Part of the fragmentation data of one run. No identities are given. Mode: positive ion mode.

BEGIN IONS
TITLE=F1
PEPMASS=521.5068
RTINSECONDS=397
207.0948 7
267.8441 20
299.9351 11
306.9026 14
321.8336 29
333.8163 19
377.8753 27
384.8351 14
387.8872 10
409.1397 24
411.9463 12
424.8360 23
480.9291 25
483.0374 17
488.8366 15
496.8028 22
498.4850 66
499.4881 23
503.6878 7
507.5059 100
519.0056 16
END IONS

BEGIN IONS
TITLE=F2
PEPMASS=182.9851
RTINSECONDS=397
114.9588 31
159.9693 100
END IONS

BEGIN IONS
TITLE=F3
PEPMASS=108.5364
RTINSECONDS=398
86.7278 20
87.4905 18
97.0266 27
98.5134 100
99.5089 19
END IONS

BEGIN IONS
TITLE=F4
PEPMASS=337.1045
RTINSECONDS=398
249.0036 18
275.1949 18
276.8795 7
285.3542 13
295.2154 13
308.2286 7
308.9061 21
317.0320 30
326.9222 15
335.1981 17
337.1061 100
END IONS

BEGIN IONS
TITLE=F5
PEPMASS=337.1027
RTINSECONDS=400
267.8698 12
296.9271 15
329.8926 4
335.1563 18
335.3917 16
337.1039 100
END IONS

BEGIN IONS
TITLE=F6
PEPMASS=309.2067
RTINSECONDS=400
137.0067 5
214.0358 22
214.9207 12
221.1966 16
224.8931 23
232.9270 4
233.8947 19
251.9074 7
259.9452 7
289.7323 10
290.8899 13
290.9615 22
292.8953 19
309.2036 100
END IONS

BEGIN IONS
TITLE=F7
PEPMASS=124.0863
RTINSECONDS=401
123.0543 8
123.0886 11
123.1151 13
123.9670 22
124.0361 21
124.0576 13
124.0861 100
END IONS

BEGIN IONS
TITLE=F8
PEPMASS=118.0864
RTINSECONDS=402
100.0225 20
118.0864 100
END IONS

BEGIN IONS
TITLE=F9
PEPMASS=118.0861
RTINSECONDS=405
95.0208 11
98.0222 12
118.0867 100
END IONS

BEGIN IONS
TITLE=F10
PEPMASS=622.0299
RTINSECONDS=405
164.9883 18
198.9087 17
204.9709 15
336.9449 25
338.9079 22
358.8676 17
373.9590 13
380.8427 19
383.8188 15
386.3038 21
429.8467 19
430.3565 22
459.8341 20
462.2905 22
470.3195 18
487.9469 18
495.3110 14
499.7983 15
512.7419 25
519.2827 20
614.7939 22
622.0384 100
END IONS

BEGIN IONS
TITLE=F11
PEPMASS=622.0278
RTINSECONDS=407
180.9684 9
283.9543 9
349.9632 11
377.8198 10
380.8426 18
389.9906 13
408.3634 7
426.8637 11
428.8412 15
429.8408 19
463.3024 19
471.8984 6
478.9861 8
515.7916 10
519.2770 8
540.8119 13
549.7674 7
558.9125 6
573.0196 4
585.0868 7
604.1633 4
622.0291 100
END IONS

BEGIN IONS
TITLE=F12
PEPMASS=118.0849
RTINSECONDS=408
118.0357 11
118.0868 100
118.1416 19
END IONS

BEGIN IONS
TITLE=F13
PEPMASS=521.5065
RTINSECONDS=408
133.0845 16
163.0262 20
166.0318 22
184.0697 18
227.2026 17
334.9488 18
378.8781 19
444.8148 16
451.9540 20
456.1522 17
462.9877 16
463.7885 19
480.4767 17
485.8417 15
498.4956 55
498.9930 18
507.5004 100
508.0100 21
508.5175 21
511.5421 14
516.4999 17
519.0320 25
END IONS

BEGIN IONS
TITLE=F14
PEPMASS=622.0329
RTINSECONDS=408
249.9293 10
249.9567 7
252.8467 18
271.9304 14
372.8395 15
373.9741 13
399.8499 14
426.8398 10
437.8407 10
446.8698 11
455.9959 11
457.9829 11
458.8235 11
475.9691 8
495.2682 8
540.0047 11
547.7822 6
559.0254 8
566.7524 7
586.1694 7
597.2502 8
622.0312 100
END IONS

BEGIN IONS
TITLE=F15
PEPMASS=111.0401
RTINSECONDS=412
79.0185 53
87.0024 32
88.0231 100
100.0093 32
END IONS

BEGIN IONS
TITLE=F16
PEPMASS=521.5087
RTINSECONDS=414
143.9967 11
265.0928 23
267.0429 19
287.0705 15
295.9406 25
321.9727 20
397.9030 13
410.8087 20
433.9443 27
445.9021 17
451.4878 19
474.8999 15
498.4880 40
504.8064 17
507.5025 100
507.9905 36
509.4778 35
510.0027 47
510.9268 18
511.0060 21
519.0162 21
519.4929 17
END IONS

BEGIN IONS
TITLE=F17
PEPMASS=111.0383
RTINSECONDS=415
79.0193 100
END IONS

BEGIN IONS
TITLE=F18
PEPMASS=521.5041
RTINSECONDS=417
312.8319 20
322.9567 17
329.1968 7
359.3698 34
378.0695 36
414.8145 16
431.9378 10
446.7843 17
454.8275 24
467.3207 27
498.4972 62
501.1760 26
507.4950 100
507.6821 31
507.8412 10
509.9629 25
517.2593 19
END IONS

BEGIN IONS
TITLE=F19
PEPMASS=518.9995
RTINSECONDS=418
150.9697 22
345.1708 27
414.8822 24
489.3121 7
492.8804 18
498.4848 24
498.6537 6
498.9928 19
504.0060 25
507.4926 100
508.0015 18
END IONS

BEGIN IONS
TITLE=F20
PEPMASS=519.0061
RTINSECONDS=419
99.1193 25
144.0644 26
173.0003 22
329.8694 28
329.9682 32
402.8255 20
405.3243 6
430.8158 19
447.9690 23
483.2207 27
484.5302 30
489.5856 33
498.5103 24
500.1259 32
500.8119 37
503.0954 10
507.4884 100
508.4851 23
510.0099 24
516.2700 27
516.4902 34
END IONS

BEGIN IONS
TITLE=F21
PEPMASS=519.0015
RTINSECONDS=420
247.9274 18
250.9132 20
277.2111 19
293.8310 22
304.2548 15
315.0577 20
341.9379 23
346.9453 22
416.8427 13
423.8551 7
424.4895 36
425.1174 19
433.9442 27
453.9470 8
473.9313 41
492.8225 10
498.4894 43
500.8047 14
507.4978 100
508.0056 22
511.6161 16
517.3994 12
END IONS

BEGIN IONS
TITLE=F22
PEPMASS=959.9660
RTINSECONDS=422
246.9402 15
388.8754 25
412.0161 35
469.1115 15
469.1733 6
474.0883 13
562.7295 19
624.2310 42
633.8011 32
646.1226 27
668.7397 11
694.7209 21
773.4540 27
784.3113 28
848.5594 35
852.1061 23
874.6365 18
908.7225 15
945.5861 30
949.3070 10
957.9813 13
959.9612 100
END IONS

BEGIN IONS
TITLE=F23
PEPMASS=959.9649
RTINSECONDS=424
267.1259 6
354.8901 8
401.2464 16
477.3018 16
601.9414 10
671.9957 7
802.8719 14
803.4678 5
851.5879 15
867.1730 6
904.2588 9
907.8986 5
938.7924 4
950.4651 13
959.9695 100
END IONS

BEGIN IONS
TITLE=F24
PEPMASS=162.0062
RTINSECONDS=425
124.5224 38
143.9959 100
144.0342 18
END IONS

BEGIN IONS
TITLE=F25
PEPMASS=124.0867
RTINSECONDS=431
123.0907 9
124.0369 15
124.0866 100
END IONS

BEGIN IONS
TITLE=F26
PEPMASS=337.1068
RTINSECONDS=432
133.0857 26
269.9240 26
277.8222 6
285.0966 20
318.9102 20
319.2801 28
322.3716 27
326.3746 4
335.2520 23
337.1018 100
END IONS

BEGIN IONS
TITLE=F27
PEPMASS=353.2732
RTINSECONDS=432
207.0993 100
292.8536 48
300.8877 86
309.7697 63
313.2073 74
315.0723 82
329.1900 60
331.9005 63
336.8855 46
337.2322 68
349.3129 77
351.2202 81
351.2444 68
END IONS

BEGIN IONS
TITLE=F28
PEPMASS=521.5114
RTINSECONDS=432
228.8646 31
245.9362 17
246.9711 21
248.9176 31
272.8841 24
319.9365 20
333.8992 19
374.2212 26
463.5081 27
467.7916 15
472.7827 12
491.8446 8
500.7859 18
502.2190 18
507.4908 100
519.0096 18
519.2327 17
519.2601 15
519.3060 16
END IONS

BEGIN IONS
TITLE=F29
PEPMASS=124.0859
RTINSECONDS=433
83.0585 3
124.0871 100
END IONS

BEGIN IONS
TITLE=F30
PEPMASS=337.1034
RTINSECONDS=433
101.0584 30
135.8618 5
137.1777 6
223.0646 22
278.8982 28
314.8697 12
335.1512 9
335.2147 12
337.1053 100
END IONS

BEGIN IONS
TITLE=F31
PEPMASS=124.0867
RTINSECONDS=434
108.0639 8
124.0864 100
END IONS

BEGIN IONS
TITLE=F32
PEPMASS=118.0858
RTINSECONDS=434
117.9541 3
118.0394 13
118.0883 100
118.1224 20
END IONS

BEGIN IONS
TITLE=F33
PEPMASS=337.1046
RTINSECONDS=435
186.8945 19
213.8887 19
259.8573 4
262.8864 5
273.2285 11
281.2640 3
281.2961 3
308.9080 12
310.2000 8
310.3828 15
319.1028 22
320.0695 16
335.1865 11
337.1014 100
END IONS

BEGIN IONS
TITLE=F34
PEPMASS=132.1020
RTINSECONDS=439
86.0952 28
113.9629 31
132.0999 100
END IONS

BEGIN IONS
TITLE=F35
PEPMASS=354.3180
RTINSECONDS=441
83.0191 7
95.0141 10
101.1037 6
111.1127 6
117.0709 20
121.0681 6
131.0877 10
150.1154 7
204.9288 6
278.9021 8
287.0437 6
295.1176 7
313.2932 33
320.3608 7
326.8899 6
331.3036 100
332.3021 20
338.8662 7
340.8439 7
349.3138 14
352.3660 7
354.3176 72
END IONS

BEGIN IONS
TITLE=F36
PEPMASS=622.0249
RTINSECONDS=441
225.9292 46
229.9204 54
246.9164 71
276.8653 42
290.9240 44
337.1041 49
387.7558 39
393.9625 54
428.8286 52
450.2703 65
451.2862 64
457.4412 55
458.7982 40
478.9972 26
502.7012 29
540.0131 100
540.3032 61
541.0134 46
545.4109 31
584.9429 46
585.1535 36
585.3176 34
END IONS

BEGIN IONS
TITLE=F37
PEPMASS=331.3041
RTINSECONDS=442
79.0231 29
125.1351 36
131.0884 48
149.0574 38
230.9818 30
270.1253 7
276.8391 23
304.8667 27
313.3022 69
316.1423 14
331.3033 100
END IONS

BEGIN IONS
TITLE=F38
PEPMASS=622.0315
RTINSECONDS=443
164.0363 19
301.0221 32
306.8499 23
350.0569 35
393.9724 17
400.6620 21
401.9472 11
403.8238 19
434.9624 16
436.9786 23
438.8204 17
468.7947 10
476.0103 18
480.8220 21
508.8654 16
528.7953 15
554.7633 15
560.7811 24
567.2995 16
584.1048 13
618.2809 9
622.0274 100
END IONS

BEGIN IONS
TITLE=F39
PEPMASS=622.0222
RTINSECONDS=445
247.9233 14
272.9297 9
337.2416 13
363.9523 18
393.7344 9
395.8197 11
398.8649 16
436.8521 10
457.9698 19
530.7828 14
540.0128 45
543.1727 3
550.8359 11
565.8888 14
568.0327 7
618.4610 16
619.3580 13
620.4527 9
622.0286 100
END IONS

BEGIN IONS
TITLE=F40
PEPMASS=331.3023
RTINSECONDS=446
149.1092 17
245.2254 20
306.8742 13
308.8936 15
314.8704 13
331.3011 100
END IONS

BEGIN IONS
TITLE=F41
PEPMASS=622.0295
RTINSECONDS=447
245.9363 26
314.0219 20
337.1127 18
359.8741 28
372.8647 14
398.8997 20
401.7749 21
402.3772 7
415.9739 20
477.9950 23
480.7850 9
541.6664 14
554.8868 11
587.4304 18
602.8160 10
620.4565 33
622.0342 100
END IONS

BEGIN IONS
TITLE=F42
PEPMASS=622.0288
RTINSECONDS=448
101.0559 30
122.0276 41
225.9621 41
267.9482 37
296.9296 31
309.2842 49
397.3329 59
403.0338 39
429.8729 40
444.7159 30
454.9778 29
476.0151 27
486.8601 36
502.7686 32
512.3805 50
527.1075 48
566.7997 44
578.8200 27
602.9504 52
620.1166 23
620.4041 21
622.0280 100
END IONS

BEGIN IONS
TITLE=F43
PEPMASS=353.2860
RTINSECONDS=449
99.0631 74
113.0228 54
135.0813 93
175.1324 55
212.2355 16
218.9346 68
241.0143 67
252.9141 67
308.8986 45
313.3040 44
316.8146 88
329.3466 61
330.8739 56
331.2874 64
338.8880 100
349.3055 67
END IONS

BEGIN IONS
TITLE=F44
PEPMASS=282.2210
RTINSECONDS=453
160.0858 10
210.1215 11
240.2670 10
263.2464 16
263.9050 14
282.2210 100
END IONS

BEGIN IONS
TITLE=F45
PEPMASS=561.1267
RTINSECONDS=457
149.0975 6
171.0667 7
301.8843 5
362.0195 5
395.8621 7
487.3083 9
505.3127 8
512.7442 3
516.0566 4
542.9996 5
553.0062 1
558.3530 6
559.1265 100
559.4359 5
559.5215 5
561.1261 42
END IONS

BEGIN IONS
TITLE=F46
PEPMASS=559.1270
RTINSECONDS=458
240.9237 4
371.0959 1
462.7459 3
536.0065 6
546.4913 3
552.7264 1
559.1309 100
END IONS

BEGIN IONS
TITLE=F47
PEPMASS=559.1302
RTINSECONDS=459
191.1261 9
220.0658 8
232.9907 9
253.0707 7
324.8866 7
373.1101 8
378.3787 10
392.7056 11
393.7788 6
407.0794 2
416.9231 9
446.1596 8
448.8189 6
464.7845 9
466.8613 16
492.0207 8
542.7052 4
542.8240 9
559.1370 100
END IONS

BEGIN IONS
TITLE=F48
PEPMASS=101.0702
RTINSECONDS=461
76.9311 18
98.0074 21
101.0701 100
END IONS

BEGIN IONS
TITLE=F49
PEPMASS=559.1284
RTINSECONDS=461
286.8007 18
371.1090 24
372.1099 18
403.7475 26
444.8741 12
452.7818 4
496.3262 23
510.8549 5
536.9979 22
538.4844 18
551.4142 7
557.0176 17
559.1237 100
END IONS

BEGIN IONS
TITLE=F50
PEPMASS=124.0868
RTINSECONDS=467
123.0879 10
123.9659 3
124.0359 4
124.0873 100
END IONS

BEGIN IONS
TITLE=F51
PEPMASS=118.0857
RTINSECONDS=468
108.5147 21
118.0851 100
END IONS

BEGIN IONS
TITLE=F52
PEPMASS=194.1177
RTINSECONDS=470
133.9287 19
134.9336 18
151.0998 28
171.9464 26
172.9432 17
174.9747 69
194.1138 100
END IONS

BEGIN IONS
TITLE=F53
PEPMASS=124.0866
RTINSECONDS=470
123.0961 12
123.4825 3
124.0877 100
END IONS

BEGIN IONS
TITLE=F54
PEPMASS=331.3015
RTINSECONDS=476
89.0658 17
135.0821 10
180.1124 11
196.8755 19
202.1329 16
263.2439 11
264.1242 10
265.8825 14
285.8220 16
302.8234 9
313.2993 12
331.3046 100
END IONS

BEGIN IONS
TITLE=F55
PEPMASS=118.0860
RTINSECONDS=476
118.0305 13
118.0851 100
END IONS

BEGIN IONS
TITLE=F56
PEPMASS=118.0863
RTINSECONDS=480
113.0322 3
118.0867 100
END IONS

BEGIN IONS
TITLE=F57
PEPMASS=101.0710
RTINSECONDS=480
88.5217 14
97.0282 57
101.0728 100
END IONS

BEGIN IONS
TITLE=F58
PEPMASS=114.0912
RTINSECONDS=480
114.0480 23
114.0891 100
END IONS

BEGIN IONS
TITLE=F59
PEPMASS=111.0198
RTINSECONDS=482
78.9966 90
100.0091 100
END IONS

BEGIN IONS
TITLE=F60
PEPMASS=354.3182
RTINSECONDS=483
107.0505 27
131.0876 37
218.9392 27
295.9976 42
313.2913 68
313.8654 14
320.8492 26
330.8757 18
331.3040 100
332.3104 33
349.3208 18
349.6915 10
350.3063 25
352.3538 26
354.3183 71
END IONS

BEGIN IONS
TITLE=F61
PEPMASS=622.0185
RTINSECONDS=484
133.9565 32
159.0455 23
213.0949 27
258.1589 40
301.1378 23
326.8330 38
336.9441 24
340.7933 49
364.9808 24
373.9644 15
427.2064 24
452.7205 20
457.9786 32
472.7165 16
504.6765 22
509.7697 27
548.8398 28
559.7800 25
560.7625 35
586.6348 22
598.3919 20
622.0257 100
END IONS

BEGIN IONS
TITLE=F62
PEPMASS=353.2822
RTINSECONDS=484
79.0224 25
95.0162 37
97.0286 32
147.1081 35
158.9672 28
198.8573 25
208.9094 30
291.2352 30
311.8746 21
313.2915 47
314.3005 25
314.7324 7
314.7906 9
322.9217 35
326.8871 34
331.3048 88
335.0722 26
349.3145 56
353.2795 100
END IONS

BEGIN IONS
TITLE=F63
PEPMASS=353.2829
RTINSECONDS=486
83.0171 42
158.9668 41
218.9352 39
238.2304 40
254.8263 25
294.9422 44
297.1317 32
308.9222 43
311.8866 36
313.2908 68
314.3341 24
320.3867 8
321.2003 19
331.3063 100
336.8436 30
349.3083 44
349.3279 40
353.2832 78
END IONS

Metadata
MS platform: maXis
Study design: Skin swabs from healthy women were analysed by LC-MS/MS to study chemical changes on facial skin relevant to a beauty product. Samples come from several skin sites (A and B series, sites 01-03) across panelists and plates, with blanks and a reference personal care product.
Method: C18 reverse phase, ESI positive, maXis
Run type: blank
Title: Shiseido skin samples
Keywords: skin, beauty products
Accession: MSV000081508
